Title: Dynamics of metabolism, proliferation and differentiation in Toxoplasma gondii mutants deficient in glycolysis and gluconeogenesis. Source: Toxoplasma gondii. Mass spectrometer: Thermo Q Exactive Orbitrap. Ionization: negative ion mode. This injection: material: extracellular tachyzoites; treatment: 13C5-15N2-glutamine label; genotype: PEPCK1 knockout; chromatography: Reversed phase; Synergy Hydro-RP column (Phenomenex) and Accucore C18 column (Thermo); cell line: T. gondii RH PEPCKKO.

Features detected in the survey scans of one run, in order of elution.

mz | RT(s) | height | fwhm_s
377.273 | 925 | 2.3e5 | 8
463.303 | 925 | 1.9e5 | 10
838.483 | 925 | 1.8e5 | 5
773.535 | 925 | 1.2e5 | 3
121.003 | 925 | 1.0e5 | 3
213.015 | 925 | 1.0e5 | 16
907.592 | 925 | 8.7e4 | 3
682.592 | 925 | 8.5e4 | 2
847.647 | 925 | 8.5e4 | 4
663.481 | 925 | 8.4e4 | 5
745.504 | 925 | 8.3e4 | 3
798.526 | 925 | 7.8e4 | 4
695.354 | 925 | 7.6e4 | 10
692.620 | 925 | 7.4e4 | 3
756.480 | 925 | 7.1e4 | 4
797.515 | 925 | 6.9e4 | 4
215.032 | 925 | 6.2e4 | 8
786.482 | 925 | 6.0e4 | 3
804.577 | 925 | 2.4e5 | 6
810.530 | 925 | 1.3e5 | 5
705.383 | 925 | 1.1e5 | 5
464.315 | 925 | 1.1e5 | 4
648.408 | 925 | 1.1e5 | 6
732.546 | 925 | 1.1e5 | 6
831.660 | 925 | 8.2e4 | 5
119.923 | 925 | 6.9e4 | 3
267.144 | 926 | 1.2e5 | 9
852.498 | 926 | 8.3e4 | 5
405.174 | 926 | 7.4e4 | 5
809.507 | 926 | 7.0e4 | 4
719.534 | 926 | 6.9e4 | 3
403.307 | 926 | 6.7e4 | 10
353.306 | 926 | 6.3e4 | 2
277.060 | 926 | 6.0e4 | 5
676.492 | 926 | 1.2e5 | 5
745.557 | 926 | 8.2e4 | 5
839.486 | 926 | 8.2e4 | 4
196.024 | 926 | 7.7e4 | 5
429.326 | 926 | 6.5e4 | 2
859.690 | 926 | 1.9e5 | 5
